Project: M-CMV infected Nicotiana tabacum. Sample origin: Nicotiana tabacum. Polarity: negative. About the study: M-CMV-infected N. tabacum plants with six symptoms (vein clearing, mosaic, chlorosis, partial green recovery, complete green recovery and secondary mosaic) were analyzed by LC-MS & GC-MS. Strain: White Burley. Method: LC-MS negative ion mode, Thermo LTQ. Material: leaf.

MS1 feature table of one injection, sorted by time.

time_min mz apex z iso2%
0.94 329.1 9.0e3 1 -
0.99 122.0 7.1e3 - -
1.01 197.0 1.1e4 - -
1.02 395.0 1.1e4 1 9
1.07 151.0 3.1e5 1 5
1.07 209.0 1.1e4 1 23
1.07 268.7 9.1e3 1 -
1.07 312.7 8.1e3 1 -
1.07 343.0 7.4e3 1 28
1.07 196.9 4.7e3 - -
1.07 402.5 4.3e3 1 -
1.11 373.1 4.7e3 1 -
1.17 218.0 1.3e5 1 6
1.17 246.8 1.6e4 1 -
1.17 123.1 8.5e3 - -
1.18 180.0 1.2e4 - -
1.18 309.1 5.8e3 1 -
1.21 168.0 2.5e4 1 -
1.22 187.1 9.2e3 - -
1.23 150.0 6.3e3 - -
1.26 242.1 9.7e3 1 -
1.27 244.1 1.2e4 1 9
1.33 328.9 1.1e4 1 3
1.37 243.0 2.1e5 1 2
1.37 315.1 1.2e5 1 3
1.37 558.9 2.2e4 1 7
1.37 111.1 1.3e4 - -
1.37 289.0 1.1e4 1 9
1.37 342.7 6.0e3 - -
1.38 306.0 2.2e4 1 6
1.38 377.0 1.5e4 1 4
1.38 279.0 1.5e4 1 -
1.38 281.1 5.1e3 - -
1.39 133.0 5.2e5 1 -
1.39 191.0 5.1e3 - -
1.40 130.2 5.9e4 1 -
1.40 343.9 4.7e3 - -
1.41 341.1 7.4e3 1 -
1.42 218.1 5.7e4 1 2
1.42 281.0 4.5e3 1 -
1.43 315.0 1.0e4 1 -
1.44 236.8 1.1e4 1 -
1.45 243.0 3.4e4 1 7
1.46 216.0 4.5e3 - -
1.51 515.2 5.3e3 1 6
1.56 285.1 8.3e3 1 5
1.57 385.1 1.9e4 1 6
1.57 138.0 5.2e3 - -
1.59 282.1 2.5e4 - -
1.59 206.9 5.8e3 1 -
1.60 299.1 4.9e4 1 4
1.60 355.1 5.8e3 1 -
1.61 134.0 1.6e5 1 -
1.61 197.0 2.1e4 1 -
1.61 293.2 6.4e3 1 -
1.61 180.0 5.5e3 - -
1.61 260.9 7.5e3 1 -
1.62 232.1 6.0e3 1 7
1.66 293.1 1.3e4 1 -
1.68 309.1 7.2e3 1 -
1.68 473.3 4.5e3 1 6
1.71 330.1 1.1e4 1 -
1.72 136.0 6.6e3 - -
1.72 328.0 5.9e3 1 -
1.72 355.0 4.6e3 - -
1.74 464.3 4.9e3 1 11
1.74 217.1 4.4e3 1 -
1.76 372.1 6.1e3 - -
1.76 385.1 4.6e3 1 -
1.78 343.1 8.5e3 1 -
1.81 251.1 9.2e3 1 -
1.81 258.2 8.7e3 1 9
1.81 307.1 5.6e3 1 -
1.87 354.9 1.4e4 1 6
1.92 172.1 1.7e5 1 1
1.92 171.1 8.7e4 - -
1.92 231.1 4.5e3 - -
1.92 170.1 4.9e4 - -
1.92 169.1 1.6e4 - -
1.92 146.0 4.7e3 - -
1.94 337.1 5.0e4 1 4
1.95 164.0 1.0e5 1 -
2.01 739.2 7.9e3 1 -
2.02 186.0 1.5e4 - -
2.07 449.3 4.5e3 1 -
2.08 513.2 5.7e3 - -
2.15 367.2 8.6e4 1 4
2.15 349.2 9.5e3 1 -
2.16 529.2 8.6e3 1 10
2.16 208.1 1.2e6 1 2
2.16 417.1 2.2e5 1 6
2.16 254.0 1.9e4 - -
2.16 664.3 1.6e4 1 7
2.16 439.3 1.0e4 1 13
2.16 648.4 9.7e3 1 28
2.16 455.2 8.8e3 1 14
2.16 626.9 4.7e3 - -
2.16 292.2 4.4e3 - -
2.17 207.2 1.2e5 - -
2.17 416.3 4.4e4 - -
2.17 415.4 1.4e4 - -
2.17 201.2 4.4e3 - -
2.20 203.1 2.7e4 1 -
2.29 337.2 1.7e4 1 -
2.37 526.1 4.4e3 1 10
2.42 299.1 8.2e3 1 -
2.42 337.1 4.5e4 1 4
2.46 195.0 5.7e3 1 -
2.47 421.1 4.7e4 1 7
2.47 515.1 4.3e3 1 -
2.49 351.2 1.2e4 1 -
2.53 191.0 2.3e4 1 -
2.56 367.1 2.9e4 1 3
2.57 126.1 2.0e4 1 -
2.58 467.2 8.8e3 1 10
2.58 320.2 6.9e3 1 -
2.58 284.9 4.6e3 1 -
2.63 371.2 2.1e4 1 5
2.68 319.1 3.7e4 1 -
2.69 431.1 1.3e4 1 7
2.74 319.0 2.2e4 1 8
2.74 175.1 9.0e3 1 -
2.85 146.0 4.6e3 - -
2.90 387.1 5.9e3 1 -
2.92 686.4 8.3e4 1 10
2.93 198.0 1.5e6 1 -
2.93 200.0 4.7e5 1 1
2.93 396.9 2.2e5 1 -
2.93 398.7 1.7e5 1 14
2.93 243.8 1.5e4 1 -
2.93 419.2 1.5e4 1 -
2.93 636.2 1.1e4 1 -
2.93 634.2 1.1e4 1 -
2.93 421.2 1.1e4 1 18
2.93 821.0 9.6e3 1 -
2.93 234.0 7.6e3 1 -
2.93 620.3 6.6e3 1 -
2.93 618.3 5.8e3 1 -
2.93 245.9 5.7e3 - -
2.93 236.0 5.0e3 - -
2.94 282.0 1.1e4 - -
2.94 819.0 9.8e3 1 -
2.94 823.0 4.9e3 1 26
2.95 467.9 3.1e4 1 -
2.95 269.1 2.0e4 1 6
2.95 470.0 1.3e4 1 4
2.95 467.3 4.7e3 - -
2.96 702.3 9.9e4 1 10
2.96 600.1 5.3e3 - -
2.97 593.3 5.9e3 1 11
2.99 681.0 3.1e4 1 9
3.02 716.3 5.6e3 - -
3.03 686.3 5.4e3 - -
3.04 255.2 1.7e4 1 -
3.04 215.1 1.3e4 1 -
3.08 716.3 6.3e3 1 -
3.09 702.2 4.3e4 1 9
3.09 686.3 4.0e4 1 10
3.09 385.2 1.9e4 1 -
3.14 387.2 2.5e4 1 5
3.14 430.9 1.7e4 1 7
3.17 242.1 4.1e5 1 -
3.17 244.0 3.8e5 1 1
3.17 486.8 5.7e4 1 -
3.17 488.8 2.6e4 1 4
3.17 484.9 2.5e4 - -
3.17 509.1 7.9e3 1 -
3.17 328.0 4.7e3 1 -
3.17 507.0 4.5e3 1 -
3.18 486.2 2.1e4 - -
3.18 779.7 2.0e4 1 7
3.18 777.8 1.8e4 1 -
3.18 325.9 5.1e3 - -
3.20 226.1 4.4e3 - -
3.22 229.2 9.7e3 1 -
3.24 698.3 2.4e4 1 10
3.25 535.3 6.4e4 1 7
3.25 598.1 1.4e4 1 8
3.25 571.2 6.9e3 1 -
3.25 413.2 6.9e3 1 -
3.31 521.2 4.3e3 1 11
3.33 837.4 4.8e3 1 14
3.36 821.3 6.5e3 1 16
3.36 417.3 6.7e3 1 -
3.45 449.2 2.0e4 1 8
3.46 411.1 1.9e4 1 -
3.46 454.9 1.4e4 - -
3.46 837.3 4.3e3 1 15
3.50 519.1 5.8e3 1 -
3.52 83.0 7.3e3 - -
3.58 431.3 4.4e3 1 -
3.64 431.3 1.2e4 1 -
3.64 413.2 9.3e3 1 -
3.66 821.3 3.8e4 1 15
3.71 481.2 5.3e3 1 -
3.75 803.3 4.9e3 1 18
3.76 243.1 4.7e3 - -
3.77 938.1 9.7e3 1 13
3.83 835.4 1.2e4 1 17
3.86 369.1 1.8e4 1 8
